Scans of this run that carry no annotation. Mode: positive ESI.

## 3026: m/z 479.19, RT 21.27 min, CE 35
m/z (Th) | Height
165.01 | 153
182.94 | 999

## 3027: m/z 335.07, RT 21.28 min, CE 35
m/z (Th) | Height
131.00 | 129
135.12 | 115
172.32 | 118
173.05 | 184
186.78 | 95
239.19 | 95
245.02 | 136
246.97 | 172
273.08 | 84
276.08 | 105
289.06 | 88
290.97 | 131
316.28 | 347
317.14 | 999

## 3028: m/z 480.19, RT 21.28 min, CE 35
m/z (Th) | Height
164.99 | 159
166.05 | 85
182.96 | 999
184.01 | 984
436.11 | 63
462.02 | 65

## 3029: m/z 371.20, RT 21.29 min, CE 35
m/z (Th) | Height
128.91 | 70
133.01 | 999
166.98 | 55
175.21 | 58
182.96 | 76
208.98 | 134
258.75 | 94
265.03 | 129
269.77 | 55
327.16 | 71
329.68 | 61
353.17 | 288
354.97 | 126
362.41 | 179

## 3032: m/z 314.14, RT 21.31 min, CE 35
m/z (Th) | Height
116.98 | 83
134.89 | 868
278.75 | 236
295.21 | 97
296.18 | 406
296.85 | 999

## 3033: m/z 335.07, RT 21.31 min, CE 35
m/z (Th) | Height
123.08 | 144
131.08 | 200
172.08 | 152
173.02 | 584
203.10 | 142
205.09 | 157
218.85 | 139
245.12 | 155
275.85 | 125
289.17 | 381
299.14 | 146
304.74 | 147
316.27 | 395
317.14 | 999

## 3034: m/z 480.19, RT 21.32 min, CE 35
m/z (Th) | Height
147.07 | 41
165.02 | 218
166.00 | 98
183.01 | 934
184.08 | 999

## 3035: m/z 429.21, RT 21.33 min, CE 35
m/z (Th) | Height
133.05 | 999
323.16 | 141
385.01 | 62
410.91 | 524

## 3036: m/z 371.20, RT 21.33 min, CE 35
m/z (Th) | Height
133.07 | 999
181.97 | 52
208.99 | 108
221.27 | 61
238.98 | 175
309.26 | 62
325.15 | 66
335.28 | 43
340.16 | 66
353.16 | 301
355.12 | 142

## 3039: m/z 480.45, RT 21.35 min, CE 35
m/z (Th) | Height
136.98 | 42
165.14 | 158
166.09 | 92
182.93 | 999
184.05 | 798
462.00 | 71

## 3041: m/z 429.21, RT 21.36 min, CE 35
m/z (Th) | Height
132.48 | 57
133.09 | 999
267.27 | 43
296.55 | 41
323.15 | 107
368.71 | 43
385.07 | 58
410.99 | 639

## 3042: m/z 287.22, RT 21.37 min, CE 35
m/z (Th) | Height
124.91 | 619
155.03 | 307
174.89 | 250
202.12 | 138
203.10 | 898
206.14 | 114
223.05 | 203
225.02 | 532
240.46 | 85
241.17 | 407
246.01 | 133
259.06 | 222
268.59 | 999
269.29 | 437

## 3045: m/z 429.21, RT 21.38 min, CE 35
m/z (Th) | Height
133.00 | 999
134.88 | 55
323.07 | 72
368.91 | 97
393.08 | 90
410.58 | 53
411.19 | 484

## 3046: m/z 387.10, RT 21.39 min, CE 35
m/z (Th) | Height
137.04 | 100
165.08 | 163
183.07 | 999
314.36 | 80
340.44 | 106
369.17 | 172

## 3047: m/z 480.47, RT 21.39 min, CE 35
m/z (Th) | Height
165.07 | 192
166.03 | 93
183.00 | 999
184.10 | 581
461.94 | 87

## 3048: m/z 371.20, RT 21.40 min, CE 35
m/z (Th) | Height
133.06 | 999
225.14 | 47
239.22 | 44
240.73 | 40
265.20 | 83
281.11 | 47
325.04 | 78
352.83 | 109
355.08 | 118

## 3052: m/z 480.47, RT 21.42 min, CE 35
m/z (Th) | Height
138.02 | 77
147.83 | 43
164.99 | 200
166.01 | 132
182.96 | 999
183.99 | 815

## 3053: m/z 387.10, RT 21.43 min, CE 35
m/z (Th) | Height
137.06 | 74
147.09 | 47
165.04 | 114
183.07 | 999
205.12 | 45
340.46 | 73
369.20 | 51

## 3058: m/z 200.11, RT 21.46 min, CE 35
m/z (Th) | Height
81.06 | 72
84.09 | 65
95.95 | 86
126.05 | 99
136.16 | 82
140.00 | 138
154.02 | 157
157.19 | 87
158.00 | 109
158.97 | 355
164.15 | 157
172.19 | 89
182.09 | 999
183.09 | 554

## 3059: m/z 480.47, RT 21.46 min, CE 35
m/z (Th) | Height
165.16 | 134
166.09 | 125
183.01 | 999
184.06 | 763
462.30 | 119
463.09 | 54

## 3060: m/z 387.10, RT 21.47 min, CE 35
m/z (Th) | Height
136.99 | 55
164.95 | 198
183.04 | 999
340.48 | 97
368.79 | 114

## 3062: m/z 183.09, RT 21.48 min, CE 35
m/z (Th) | Height
136.99 | 188
147.05 | 133
164.98 | 999

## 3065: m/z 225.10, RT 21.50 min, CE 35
m/z (Th) | Height
86.93 | 48
118.99 | 76
120.95 | 45
207.02 | 999
209.09 | 41

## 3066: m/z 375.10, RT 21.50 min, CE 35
m/z (Th) | Height
183.03 | 999
204.95 | 131
213.08 | 300
253.24 | 356
259.23 | 376
285.18 | 149
299.17 | 137
312.42 | 627
313.39 | 175
314.82 | 117
329.09 | 457
330.21 | 151
356.69 | 551
357.29 | 808

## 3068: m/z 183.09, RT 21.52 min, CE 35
m/z (Th) | Height
137.08 | 181
146.98 | 137
164.94 | 999

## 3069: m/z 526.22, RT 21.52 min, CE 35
m/z (Th) | Height
165.01 | 111
183.06 | 999
184.16 | 604
187.17 | 95
234.24 | 305
259.19 | 114
310.89 | 118
364.03 | 249
365.42 | 171
428.04 | 315
478.10 | 119
479.87 | 178
481.98 | 131
507.90 | 148

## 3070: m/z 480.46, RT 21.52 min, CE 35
m/z (Th) | Height
138.22 | 44
147.44 | 81
164.93 | 163
166.02 | 89
183.01 | 999
184.17 | 944
461.91 | 92
463.22 | 45

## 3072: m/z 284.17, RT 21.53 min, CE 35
m/z (Th) | Height
95.04 | 185
104.91 | 250
134.98 | 203
163.22 | 219
230.98 | 650
238.19 | 365
239.12 | 524
247.33 | 166
248.23 | 694
249.04 | 999
265.39 | 507
266.05 | 694
267.10 | 320
270.12 | 803

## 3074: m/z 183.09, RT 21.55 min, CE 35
m/z (Th) | Height
136.96 | 191
146.97 | 130
164.97 | 999

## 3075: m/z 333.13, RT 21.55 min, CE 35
m/z (Th) | Height
153.09 | 62
171.03 | 73
315.22 | 999

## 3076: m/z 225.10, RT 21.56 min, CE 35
m/z (Th) | Height
118.89 | 66
206.99 | 999

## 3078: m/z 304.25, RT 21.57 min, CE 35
m/z (Th) | Height
160.03 | 60
169.98 | 110
194.97 | 58
198.96 | 68
223.01 | 64
227.53 | 66
232.18 | 60
258.07 | 96
261.94 | 141
262.93 | 365
268.45 | 66
275.95 | 93
285.98 | 674
286.94 | 999

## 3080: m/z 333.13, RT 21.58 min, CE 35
m/z (Th) | Height
153.00 | 68
171.08 | 84
315.13 | 999

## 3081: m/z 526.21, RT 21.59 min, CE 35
m/z (Th) | Height
164.82 | 49
166.26 | 104
182.94 | 999
183.99 | 792
295.81 | 58
322.22 | 49
346.43 | 53
362.45 | 156
393.73 | 62
396.85 | 135
436.23 | 58
482.10 | 165
508.20 | 301
509.15 | 85

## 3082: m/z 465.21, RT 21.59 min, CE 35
m/z (Th) | Height
165.01 | 126
183.07 | 999
282.85 | 41

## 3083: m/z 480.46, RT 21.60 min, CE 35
m/z (Th) | Height
164.83 | 54
166.13 | 169
182.96 | 999
184.08 | 996
350.26 | 61
433.81 | 96
462.21 | 105
480.38 | 50

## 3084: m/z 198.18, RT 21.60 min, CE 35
m/z (Th) | Height
68.95 | 350
71.93 | 239
81.00 | 445
82.84 | 942
93.00 | 426
94.96 | 490
97.05 | 999
99.95 | 397
107.04 | 633
111.07 | 279
114.04 | 284
121.06 | 420
128.01 | 252
180.05 | 600

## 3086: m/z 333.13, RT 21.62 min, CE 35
m/z (Th) | Height
152.96 | 66
171.00 | 76
315.12 | 999

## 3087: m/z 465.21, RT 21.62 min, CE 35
m/z (Th) | Height
165.03 | 93
183.02 | 999
446.96 | 42

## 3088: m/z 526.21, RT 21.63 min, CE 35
m/z (Th) | Height
181.97 | 93
182.98 | 999
184.11 | 560
208.24 | 211
349.93 | 207
363.75 | 451
373.29 | 170
384.29 | 184
396.19 | 66
428.24 | 138
509.17 | 290

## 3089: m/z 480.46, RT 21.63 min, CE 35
m/z (Th) | Height
164.97 | 229
166.06 | 92
182.97 | 999
184.07 | 729
463.23 | 55

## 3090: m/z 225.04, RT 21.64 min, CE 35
m/z (Th) | Height
87.02 | 44
119.01 | 64
120.88 | 45
160.89 | 41
206.94 | 999

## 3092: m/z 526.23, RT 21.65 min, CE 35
m/z (Th) | Height
183.08 | 999
184.08 | 329
218.02 | 97
265.82 | 116
271.29 | 158
350.00 | 218
363.99 | 131
391.41 | 352
412.34 | 110
428.41 | 93
438.21 | 98
473.46 | 103
494.46 | 384
508.48 | 188

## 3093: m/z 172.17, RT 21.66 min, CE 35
m/z (Th) | Height
72.10 | 59
89.28 | 70
112.01 | 65
115.86 | 51
126.10 | 169
128.00 | 52
130.04 | 48
130.98 | 137
136.08 | 103
144.10 | 72
154.06 | 999
155.34 | 76
163.00 | 115

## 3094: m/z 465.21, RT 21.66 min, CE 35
m/z (Th) | Height
165.01 | 57
182.99 | 999
447.18 | 44

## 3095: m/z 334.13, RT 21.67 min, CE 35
m/z (Th) | Height
170.98 | 46
172.09 | 51
315.27 | 97
316.17 | 999

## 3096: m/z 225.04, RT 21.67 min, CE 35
m/z (Th) | Height
86.91 | 42
118.96 | 67
160.93 | 46
206.95 | 999
209.04 | 41

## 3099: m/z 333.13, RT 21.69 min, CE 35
m/z (Th) | Height
153.01 | 42
154.02 | 44
171.02 | 56
172.08 | 51
315.46 | 227
316.23 | 999

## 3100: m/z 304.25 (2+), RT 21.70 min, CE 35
m/z (Th) | Height
199.27 | 101
203.00 | 73
212.22 | 78
223.01 | 63
245.30 | 63
255.09 | 63
258.21 | 110
259.21 | 123
263.02 | 60
267.81 | 63
268.93 | 57
286.22 | 999
286.90 | 680
304.37 | 83

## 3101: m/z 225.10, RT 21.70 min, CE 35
m/z (Th) | Height
86.90 | 49
118.90 | 59
207.01 | 999
209.09 | 51

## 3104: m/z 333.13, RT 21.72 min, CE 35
m/z (Th) | Height
171.06 | 47
172.14 | 51
315.32 | 136
316.16 | 999

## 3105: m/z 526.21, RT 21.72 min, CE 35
m/z (Th) | Height
164.95 | 428
166.14 | 168
183.17 | 999
184.13 | 950
294.27 | 289
306.13 | 187
348.38 | 285
349.94 | 201
421.00 | 234
432.91 | 179
462.56 | 157
467.05 | 146
483.37 | 245
498.55 | 483

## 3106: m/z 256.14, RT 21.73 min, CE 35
m/z (Th) | Height
130.10 | 50
131.12 | 47
156.08 | 46
211.16 | 54
220.17 | 66
238.41 | 607
239.07 | 999

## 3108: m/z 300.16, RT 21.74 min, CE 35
m/z (Th) | Height
240.05 | 77
255.20 | 126
265.15 | 74
282.30 | 380
283.06 | 311
284.04 | 51
285.18 | 46
286.17 | 999

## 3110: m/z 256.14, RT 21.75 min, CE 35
m/z (Th) | Height
130.18 | 53
220.20 | 46
227.99 | 63
237.20 | 59
238.50 | 749
239.14 | 999

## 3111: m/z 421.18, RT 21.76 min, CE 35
m/z (Th) | Height
137.04 | 76
164.98 | 175
183.05 | 999

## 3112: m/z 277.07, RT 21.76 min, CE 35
m/z (Th) | Height
231.01 | 133
235.23 | 999
259.00 | 276

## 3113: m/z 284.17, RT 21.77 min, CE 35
m/z (Th) | Height
81.13 | 176
95.03 | 151
135.09 | 277
167.05 | 152
230.99 | 125
238.17 | 111
238.96 | 235
242.13 | 222
247.29 | 168
248.23 | 333
249.04 | 572
265.31 | 466
266.14 | 456
270.11 | 999

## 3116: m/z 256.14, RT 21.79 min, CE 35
m/z (Th) | Height
130.06 | 96
237.28 | 43
238.39 | 257
239.06 | 999

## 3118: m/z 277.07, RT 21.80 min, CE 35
m/z (Th) | Height
177.14 | 58
201.22 | 48
221.15 | 58
231.09 | 168
235.12 | 999
249.24 | 66
259.16 | 331

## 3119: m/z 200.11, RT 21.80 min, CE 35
m/z (Th) | Height
69.14 | 127
84.06 | 103
96.95 | 108
110.18 | 54
111.01 | 107
126.06 | 97
129.29 | 59
139.33 | 74
151.89 | 94
158.87 | 999
164.16 | 108
171.99 | 53
181.99 | 749
183.01 | 358

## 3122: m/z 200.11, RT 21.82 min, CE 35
m/z (Th) | Height
112.02 | 41
139.83 | 64
153.98 | 55
158.12 | 92
158.87 | 999
164.22 | 78
172.15 | 78
177.02 | 43
181.92 | 405
183.03 | 345

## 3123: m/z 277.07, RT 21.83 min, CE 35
m/z (Th) | Height
231.00 | 100
235.14 | 999
258.57 | 42
259.18 | 254

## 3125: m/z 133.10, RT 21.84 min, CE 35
m/z (Th) | Height
86.96 | 999

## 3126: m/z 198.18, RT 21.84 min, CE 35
m/z (Th) | Height
68.90 | 562
80.99 | 456
83.02 | 999
92.89 | 297
94.96 | 420
97.02 | 857
100.04 | 355
107.06 | 543
111.05 | 301
113.99 | 319
121.02 | 560
128.12 | 282
163.07 | 287
180.03 | 466

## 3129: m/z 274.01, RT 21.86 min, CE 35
m/z (Th) | Height
94.89 | 219
163.14 | 913
175.12 | 237
201.05 | 386
203.21 | 290
214.08 | 232
227.18 | 470
228.15 | 352
244.07 | 364
246.15 | 242
255.22 | 999
256.10 | 758
264.77 | 357
273.85 | 237

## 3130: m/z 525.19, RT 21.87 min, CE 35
m/z (Th) | Height
165.04 | 172
182.97 | 999
345.16 | 69
363.51 | 64

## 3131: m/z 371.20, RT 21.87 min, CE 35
m/z (Th) | Height
132.95 | 999
134.04 | 519
183.03 | 105
210.19 | 84
242.08 | 76
268.06 | 75
290.77 | 116
310.34 | 111
326.03 | 101
326.99 | 423
330.97 | 75
354.13 | 382
355.04 | 211
356.05 | 157

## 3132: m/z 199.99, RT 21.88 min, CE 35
m/z (Th) | Height
82.85 | 322
84.10 | 209
98.00 | 327
121.18 | 240
122.05 | 248
139.98 | 220
154.02 | 290
158.37 | 360
159.01 | 999
163.30 | 287
172.14 | 258
181.06 | 651
181.99 | 674
183.07 | 904

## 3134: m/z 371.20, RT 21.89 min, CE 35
m/z (Th) | Height
132.98 | 999

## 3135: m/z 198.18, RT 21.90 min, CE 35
m/z (Th) | Height
68.98 | 338
80.97 | 354
82.93 | 999
93.00 | 430
94.97 | 415
97.01 | 838
100.05 | 343
107.00 | 515
111.04 | 275
114.08 | 384
121.08 | 447
128.08 | 240
162.96 | 352
180.01 | 493

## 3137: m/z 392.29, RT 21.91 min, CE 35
m/z (Th) | Height
148.92 | 999
149.97 | 589
167.00 | 147
167.93 | 109
262.23 | 66
276.07 | 48
278.88 | 149
279.97 | 323
289.98 | 47
301.31 | 66
315.74 | 90
333.20 | 46
363.12 | 72
374.10 | 171

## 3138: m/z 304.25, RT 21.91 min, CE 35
m/z (Th) | Height
214.05 | 49
218.95 | 63
258.00 | 54
262.94 | 999
280.80 | 225
286.20 | 138
286.96 | 107

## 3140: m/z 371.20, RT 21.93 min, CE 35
m/z (Th) | Height
133.05 | 999
209.16 | 50
327.19 | 49
353.05 | 86

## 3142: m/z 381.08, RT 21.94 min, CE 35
m/z (Th) | Height
200.95 | 129
219.28 | 152
232.66 | 64
239.28 | 61
249.05 | 187
259.26 | 92
264.98 | 69
309.42 | 79
318.88 | 61
335.04 | 296
350.69 | 123
353.28 | 66
355.00 | 103
363.12 | 999

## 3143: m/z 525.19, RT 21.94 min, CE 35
m/z (Th) | Height
165.02 | 271
183.00 | 999
236.07 | 43
317.21 | 135
333.26 | 75
363.09 | 46
392.08 | 42
393.27 | 60
427.12 | 43
507.08 | 113

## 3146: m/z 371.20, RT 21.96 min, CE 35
m/z (Th) | Height
133.00 | 999

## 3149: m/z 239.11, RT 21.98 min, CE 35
m/z (Th) | Height
133.08 | 123
143.14 | 90
144.88 | 105
162.97 | 352
170.97 | 57
177.17 | 61
179.02 | 80
184.99 | 81
193.04 | 643
195.08 | 53
197.18 | 59
202.87 | 230
211.01 | 239
220.94 | 999

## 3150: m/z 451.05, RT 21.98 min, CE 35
m/z (Th) | Height
156.96 | 795
165.13 | 177
183.08 | 999
272.99 | 125
275.05 | 119
288.61 | 265
289.32 | 164
317.33 | 115
319.44 | 207
369.20 | 129
375.35 | 133
391.16 | 925
406.99 | 110
433.13 | 506

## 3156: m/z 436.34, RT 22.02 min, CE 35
m/z (Th) | Height
149.02 | 56
360.04 | 70
376.15 | 42
390.97 | 999
418.12 | 73
419.30 | 57

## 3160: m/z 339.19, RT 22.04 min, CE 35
m/z (Th) | Height
133.12 | 101
177.12 | 86
207.10 | 388
292.97 | 999
303.43 | 41
311.02 | 66
320.99 | 159

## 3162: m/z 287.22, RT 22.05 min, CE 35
m/z (Th) | Height
107.07 | 210
124.09 | 247
125.04 | 636
174.82 | 187
186.94 | 141
202.09 | 152
203.07 | 845
223.01 | 146
224.94 | 286
227.08 | 178
240.91 | 147
245.96 | 154
268.18 | 143
269.15 | 999

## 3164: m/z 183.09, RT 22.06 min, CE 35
m/z (Th) | Height
137.00 | 164
141.88 | 41
146.96 | 172
164.95 | 999

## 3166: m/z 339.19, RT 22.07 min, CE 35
m/z (Th) | Height
130.97 | 57
133.08 | 120
177.07 | 122
189.05 | 66
207.11 | 420
292.97 | 999
297.35 | 50
321.23 | 161

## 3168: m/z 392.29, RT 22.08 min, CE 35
m/z (Th) | Height
148.94 | 999
149.99 | 425
166.95 | 361
168.02 | 166
260.36 | 116
261.12 | 81
278.70 | 49
279.81 | 414
304.12 | 60
332.22 | 49
332.87 | 125
346.24 | 44

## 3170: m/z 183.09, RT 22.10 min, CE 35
m/z (Th) | Height
137.05 | 167
141.96 | 41
146.96 | 205
164.97 | 999

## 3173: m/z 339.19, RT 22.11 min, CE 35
m/z (Th) | Height
131.00 | 41
133.09 | 197
177.01 | 173
189.18 | 167
207.10 | 715
293.13 | 999
295.28 | 54
297.21 | 65
321.05 | 317

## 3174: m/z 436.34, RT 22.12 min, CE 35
m/z (Th) | Height
390.94 | 999

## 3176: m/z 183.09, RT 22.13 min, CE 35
m/z (Th) | Height
137.02 | 162
147.05 | 215
164.98 | 999

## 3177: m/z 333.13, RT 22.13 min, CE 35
m/z (Th) | Height
153.00 | 79
171.10 | 86
315.15 | 999

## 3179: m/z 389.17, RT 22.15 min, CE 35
m/z (Th) | Height
166.93 | 101
189.12 | 512
205.75 | 179
207.11 | 630
226.26 | 78
251.26 | 84
255.04 | 159
285.26 | 125
309.21 | 117
340.01 | 170
341.10 | 186
343.13 | 96
354.77 | 124
371.05 | 999

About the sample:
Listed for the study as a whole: Petroselinum crispum, blank sample
Acquired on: LTQ-FT (Thermo Fisher Scientific)
This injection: organism: Petroselinum crispum; tissue: shoot; treatment: greenhouse grown, 15N labeled
Study: LC-MS analysis of parsley
Repository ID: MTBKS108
